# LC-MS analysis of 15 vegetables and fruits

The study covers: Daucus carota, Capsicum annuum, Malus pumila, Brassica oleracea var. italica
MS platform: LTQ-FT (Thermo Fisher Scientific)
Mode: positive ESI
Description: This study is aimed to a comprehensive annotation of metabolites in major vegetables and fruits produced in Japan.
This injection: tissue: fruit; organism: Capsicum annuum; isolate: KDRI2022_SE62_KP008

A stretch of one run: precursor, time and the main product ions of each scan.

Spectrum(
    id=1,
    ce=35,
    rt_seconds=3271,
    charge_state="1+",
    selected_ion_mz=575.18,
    MZ=np.array([209.38, 241.07, 251.26, 269.22, 283.20, 285.39, 307.08, 313.03, 327.31, 347.36, 365.23, 369.33, 393.29, 411.04, 412.47, 413.39, 429.15, 453.56, 465.02, 521.09, 539.12, 557.39]),
    rel_int=np.array([169, 179, 223, 289, 397, 188, 209, 237, 205, 293, 213, 177, 435, 446, 323, 409, 949, 200, 220, 254, 537, 999])
)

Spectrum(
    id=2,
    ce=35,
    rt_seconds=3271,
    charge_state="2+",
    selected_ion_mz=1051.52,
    MZ=np.array([305.13, 407.67, 471.46, 531.35, 575.64, 600.31, 667.54, 709.13, 722.41, 747.08, 763.45, 779.28, 842.42, 870.51, 905.57, 906.72, 1008.65, 1015.71, 1033.55, 1034.23, 1494.64, 1952.67]),
    rel_int=np.array([105, 391, 150, 142, 164, 467, 150, 106, 299, 105, 342, 424, 438, 276, 781, 999, 214, 525, 336, 260, 704, 231])
)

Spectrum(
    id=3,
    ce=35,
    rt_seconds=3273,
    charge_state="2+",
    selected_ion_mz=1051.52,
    MZ=np.array([351.09, 391.09, 450.47, 454.68, 574.13, 581.93, 591.01, 611.61, 620.40, 747.60, 769.72, 777.13, 778.35, 779.55, 829.32, 905.88, 906.87, 980.05, 1007.14, 1051.37, 1388.40, 1642.54]),
    rel_int=np.array([96, 305, 95, 560, 147, 88, 308, 168, 95, 563, 154, 109, 321, 999, 224, 410, 554, 481, 277, 220, 186, 103])
)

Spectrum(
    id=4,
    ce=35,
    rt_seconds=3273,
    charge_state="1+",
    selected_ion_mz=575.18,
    MZ=np.array([195.15, 211.22, 213.02, 229.17, 251.14, 255.22, 269.22, 283.25, 321.12, 323.19, 347.20, 350.27, 365.34, 375.53, 393.14, 409.47, 411.26, 412.31, 429.21, 531.64, 539.28, 557.28]),
    rel_int=np.array([257, 232, 144, 152, 260, 203, 153, 316, 116, 167, 218, 152, 321, 116, 420, 163, 682, 201, 406, 140, 420, 999])
)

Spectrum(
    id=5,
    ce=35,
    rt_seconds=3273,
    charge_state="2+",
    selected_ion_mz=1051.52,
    MZ=np.array([349.21, 454.27, 455.07, 477.23, 507.92, 565.20, 614.30, 622.55, 647.50, 708.30, 747.54, 762.98, 777.90, 779.46, 854.21, 904.59, 917.63, 919.46, 964.16, 1006.62, 1015.02, 1032.41]),
    rel_int=np.array([98, 118, 122, 137, 133, 178, 333, 176, 323, 418, 107, 255, 142, 999, 334, 136, 379, 152, 133, 197, 584, 429])
)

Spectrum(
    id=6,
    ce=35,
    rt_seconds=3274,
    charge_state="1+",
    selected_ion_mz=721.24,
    MZ=np.array([241.24, 246.98, 284.40, 285.43, 293.08, 297.36, 393.43, 395.35, 487.04, 539.65, 541.36, 556.86, 557.70, 558.56, 559.42, 572.32, 575.40, 622.56, 702.56, 703.41, 720.96, 721.57]),
    rel_int=np.array([417, 380, 422, 435, 369, 392, 351, 534, 421, 364, 617, 944, 530, 513, 999, 369, 558, 684, 812, 787, 395, 386])
)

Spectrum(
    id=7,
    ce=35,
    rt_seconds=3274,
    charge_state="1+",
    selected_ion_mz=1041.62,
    MZ=np.array([373.28, 427.33, 429.16, 479.30, 549.33, 569.54, 697.26, 715.33, 733.63, 781.29, 807.29, 843.16, 859.13, 861.48, 877.55, 879.41, 893.70, 895.45, 967.48, 1005.80, 1022.98, 1023.59]),
    rel_int=np.array([143, 156, 343, 183, 143, 283, 371, 579, 382, 166, 131, 277, 200, 695, 189, 208, 310, 211, 134, 157, 290, 999])
)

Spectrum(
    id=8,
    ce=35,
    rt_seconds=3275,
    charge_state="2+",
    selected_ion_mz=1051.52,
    MZ=np.array([379.16, 429.39, 430.97, 562.20, 574.06, 632.94, 668.69, 747.39, 779.39, 877.45, 905.78, 906.72, 913.25, 1007.86, 1033.34, 1053.14, 1276.19, 1288.22, 1348.49, 1494.66]),
    rel_int=np.array([216, 488, 94, 373, 128, 127, 238, 151, 999, 507, 379, 496, 71, 506, 338, 137, 82, 450, 707, 776])
)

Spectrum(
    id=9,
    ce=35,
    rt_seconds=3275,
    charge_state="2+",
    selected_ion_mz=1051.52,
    MZ=np.array([346.89, 619.30, 665.25, 677.34, 763.61, 777.41, 779.15, 889.58, 904.65, 1033.64]),
    rel_int=np.array([209, 999, 223, 294, 335, 970, 357, 127, 378, 388])
)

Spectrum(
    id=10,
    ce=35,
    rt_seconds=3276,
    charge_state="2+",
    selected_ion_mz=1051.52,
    MZ=np.array([367.26, 431.43, 434.51, 456.77, 468.52, 471.25, 530.84, 565.43, 566.89, 619.50, 779.29, 780.37, 834.98, 851.53, 905.42, 906.04, 1026.02, 1054.00, 1348.69, 1496.75, 1511.63, 1657.90]),
    rel_int=np.array([224, 90, 441, 179, 223, 492, 244, 134, 131, 360, 999, 152, 346, 322, 269, 295, 256, 256, 190, 227, 366, 87])
)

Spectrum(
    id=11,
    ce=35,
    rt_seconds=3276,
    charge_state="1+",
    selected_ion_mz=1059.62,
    MZ=np.array([372.46, 392.37, 429.15, 450.19, 468.22, 531.28, 617.36, 633.85, 660.96, 679.69, 733.50, 751.67, 861.46, 879.77, 895.07, 899.30, 911.67, 973.21, 1016.02, 1023.97, 1028.55, 1041.34]),
    rel_int=np.array([121, 125, 161, 92, 999, 150, 187, 150, 153, 138, 213, 371, 342, 211, 166, 92, 102, 105, 221, 109, 191, 705])
)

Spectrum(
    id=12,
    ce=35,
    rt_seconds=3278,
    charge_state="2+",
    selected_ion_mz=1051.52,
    MZ=np.array([379.47, 404.05, 449.95, 451.39, 469.31, 475.21, 565.11, 619.67, 620.42, 630.35, 677.22, 777.38, 778.83, 906.41, 923.42, 990.04, 1057.15, 1348.60, 1494.48, 1495.52, 1615.20, 1658.00]),
    rel_int=np.array([515, 272, 273, 410, 214, 352, 863, 632, 340, 355, 379, 499, 840, 961, 999, 250, 381, 263, 457, 812, 275, 663])
)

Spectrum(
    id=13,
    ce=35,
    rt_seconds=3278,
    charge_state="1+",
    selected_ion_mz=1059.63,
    MZ=np.array([415.67, 468.22, 469.43, 483.26, 488.37, 511.67, 560.28, 571.44, 633.53, 657.39, 733.12, 756.85, 812.25, 825.91, 844.99, 861.55, 997.68, 1015.52, 1028.70, 1041.64, 1042.62, 1059.84]),
    rel_int=np.array([351, 772, 533, 648, 158, 342, 184, 255, 469, 599, 602, 263, 264, 344, 984, 394, 470, 999, 762, 914, 322, 322])
)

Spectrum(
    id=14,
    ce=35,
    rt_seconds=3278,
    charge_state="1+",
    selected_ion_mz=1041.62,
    MZ=np.array([349.43, 388.89, 569.79, 685.46, 695.51, 697.49, 715.39, 759.33, 781.42, 799.54, 825.85, 843.55, 859.53, 861.44, 877.89, 879.48, 895.59, 981.59, 987.47, 997.65, 1005.70, 1023.37]),
    rel_int=np.array([188, 149, 178, 167, 152, 152, 999, 210, 272, 201, 326, 208, 254, 279, 188, 721, 440, 195, 166, 253, 210, 926])
)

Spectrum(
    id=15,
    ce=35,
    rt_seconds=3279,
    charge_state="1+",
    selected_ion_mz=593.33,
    MZ=np.array([193.97, 227.13, 232.38, 259.22, 265.18, 272.94, 281.11, 293.54, 299.35, 355.11, 380.30, 383.34, 393.51, 401.65, 411.17, 412.30, 413.35, 445.21, 446.90, 473.55, 495.19, 565.82]),
    rel_int=np.array([475, 320, 518, 256, 419, 435, 817, 309, 573, 501, 627, 478, 296, 374, 923, 728, 282, 444, 483, 999, 250, 347])
)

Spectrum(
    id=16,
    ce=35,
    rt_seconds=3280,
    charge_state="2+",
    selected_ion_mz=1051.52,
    MZ=np.array([384.77, 451.23, 471.17, 473.03, 511.27, 546.39, 614.48, 619.47, 621.29, 624.33, 779.65, 780.29, 890.46, 904.85, 905.66, 911.62, 917.79, 1008.73, 1022.56, 1495.94, 1511.98, 1656.57]),
    rel_int=np.array([138, 139, 492, 115, 196, 351, 205, 246, 210, 617, 993, 152, 484, 299, 999, 520, 278, 539, 188, 363, 77, 214])
)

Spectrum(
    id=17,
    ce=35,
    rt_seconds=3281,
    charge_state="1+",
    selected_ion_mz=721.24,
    MZ=np.array([201.41, 237.16, 264.63, 274.95, 320.92, 327.16, 365.33, 398.93, 412.19, 431.50, 475.31, 539.38, 546.60, 553.51, 557.38, 571.04, 574.37, 575.32, 666.57, 674.81, 701.70, 703.30]),
    rel_int=np.array([563, 290, 336, 325, 302, 323, 726, 398, 314, 561, 319, 442, 443, 337, 550, 466, 301, 425, 750, 349, 999, 967])
)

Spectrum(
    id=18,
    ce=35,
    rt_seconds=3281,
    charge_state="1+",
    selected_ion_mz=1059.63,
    MZ=np.array([346.82, 389.09, 431.09, 450.41, 468.40, 501.13, 502.95, 613.05, 679.83, 699.48, 715.46, 717.62, 733.15, 738.21, 775.35, 776.35, 861.58, 897.47, 913.37, 985.38, 1023.80, 1041.49]),
    rel_int=np.array([105, 129, 234, 310, 148, 245, 83, 126, 239, 235, 85, 116, 112, 138, 263, 123, 117, 138, 401, 783, 213, 999])
)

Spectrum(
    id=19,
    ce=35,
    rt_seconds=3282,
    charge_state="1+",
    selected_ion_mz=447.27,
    MZ=np.array([187.08, 189.15, 227.12, 229.03, 230.96, 248.96, 249.91, 255.27, 257.19, 265.22, 267.05, 281.19, 283.18, 285.31, 299.13, 301.19, 315.12, 367.13, 385.21, 393.27, 411.28, 429.17]),
    rel_int=np.array([64, 80, 86, 56, 66, 110, 113, 162, 123, 76, 83, 97, 205, 117, 102, 349, 58, 102, 62, 216, 426, 999])
)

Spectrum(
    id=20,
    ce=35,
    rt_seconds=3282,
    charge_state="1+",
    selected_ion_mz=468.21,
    MZ=np.array([143.97, 252.12, 270.14, 288.24, 306.13, 408.23, 414.34, 432.22, 450.19]),
    rel_int=np.array([54, 34, 44, 115, 999, 38, 37, 473, 724])
)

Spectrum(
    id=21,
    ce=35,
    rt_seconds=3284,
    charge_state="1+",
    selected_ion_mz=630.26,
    MZ=np.array([252.06, 270.10, 306.20, 414.18, 432.22, 450.21, 468.25, 594.26, 612.27]),
    rel_int=np.array([30, 72, 43, 284, 142, 388, 851, 556, 999])
)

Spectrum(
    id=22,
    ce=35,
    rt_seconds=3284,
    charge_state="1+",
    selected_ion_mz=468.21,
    MZ=np.array([144.01, 252.14, 270.14, 288.26, 306.17, 408.24, 414.30, 432.20, 450.24]),
    rel_int=np.array([83, 39, 82, 143, 999, 39, 58, 547, 984])
)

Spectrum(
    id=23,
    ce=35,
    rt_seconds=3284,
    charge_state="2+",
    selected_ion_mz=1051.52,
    MZ=np.array([410.41, 428.32, 443.32, 451.39, 454.27, 621.47, 627.31, 630.45, 643.04, 673.34, 685.74, 767.39, 777.27, 888.27, 890.00, 1007.75, 1009.50, 1035.71, 1208.45, 1262.06, 1494.26, 1496.77]),
    rel_int=np.array([76, 58, 46, 197, 48, 50, 231, 40, 145, 42, 74, 121, 111, 75, 60, 56, 999, 56, 46, 60, 54, 81])
)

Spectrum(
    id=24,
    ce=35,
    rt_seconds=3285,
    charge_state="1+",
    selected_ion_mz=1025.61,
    MZ=np.array([323.09, 395.50, 403.22, 415.35, 431.13, 467.11, 515.51, 559.51, 572.84, 575.38, 663.49, 681.79, 685.53, 717.62, 721.14, 737.36, 755.78, 809.55, 845.35, 863.41, 879.66, 921.19]),
    rel_int=np.array([263, 244, 236, 491, 524, 270, 477, 272, 529, 745, 276, 307, 284, 986, 495, 967, 253, 641, 414, 691, 999, 534])
)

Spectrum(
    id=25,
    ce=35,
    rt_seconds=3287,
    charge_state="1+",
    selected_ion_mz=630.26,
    MZ=np.array([252.15, 270.11, 306.18, 408.32, 414.23, 432.20, 450.19, 468.24, 594.29, 612.27]),
    rel_int=np.array([44, 60, 56, 37, 268, 158, 320, 862, 531, 999])
)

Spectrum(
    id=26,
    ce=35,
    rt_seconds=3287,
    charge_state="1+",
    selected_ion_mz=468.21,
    MZ=np.array([143.99, 246.15, 252.22, 270.13, 288.17, 306.23, 408.25, 414.13, 432.22, 450.24]),
    rel_int=np.array([63, 24, 39, 76, 122, 789, 23, 81, 454, 999])
)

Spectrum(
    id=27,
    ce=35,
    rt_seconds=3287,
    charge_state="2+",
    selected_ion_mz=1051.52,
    MZ=np.array([449.18, 476.12, 497.93, 602.17, 614.37, 661.48, 685.74, 728.99, 777.53, 895.26, 905.53, 924.35, 964.75, 973.20, 993.79, 1009.60, 1033.55, 1106.80, 1233.91, 1261.78, 1497.26, 1638.01]),
    rel_int=np.array([67, 68, 141, 117, 87, 114, 157, 118, 86, 75, 112, 116, 81, 137, 159, 999, 96, 104, 123, 261, 94, 92])
)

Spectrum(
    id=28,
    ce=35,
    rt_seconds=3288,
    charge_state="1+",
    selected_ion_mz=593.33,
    MZ=np.array([174.90, 195.15, 203.13, 222.92, 246.61, 252.83, 257.30, 267.39, 299.39, 316.65, 367.22, 386.06, 395.63, 412.15, 413.30, 439.48, 447.36, 539.21, 575.54]),
    rel_int=np.array([221, 64, 88, 199, 81, 88, 159, 87, 184, 39, 94, 123, 148, 258, 160, 321, 76, 214, 999])
)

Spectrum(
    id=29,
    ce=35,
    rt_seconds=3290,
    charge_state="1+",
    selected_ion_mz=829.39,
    MZ=np.array([250.07, 265.03, 293.12, 309.22, 310.16, 338.29, 355.09, 356.17, 429.27, 439.36, 457.20, 474.24, 483.34, 619.23, 723.32, 767.39, 811.35]),
    rel_int=np.array([999, 79, 347, 30, 83, 87, 82, 383, 28, 27, 32, 694, 37, 52, 917, 47, 286])
)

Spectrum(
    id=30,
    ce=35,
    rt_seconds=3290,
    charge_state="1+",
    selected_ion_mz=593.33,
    MZ=np.array([182.89, 197.06, 227.24, 257.21, 267.19, 281.44, 283.28, 299.18, 369.29, 373.53, 377.57, 380.92, 413.30, 425.04, 431.28, 446.69, 518.89, 547.57, 549.20, 551.36, 557.33, 575.22]),
    rel_int=np.array([127, 476, 238, 219, 544, 168, 226, 160, 120, 176, 525, 220, 504, 277, 999, 211, 582, 182, 287, 135, 211, 838])
)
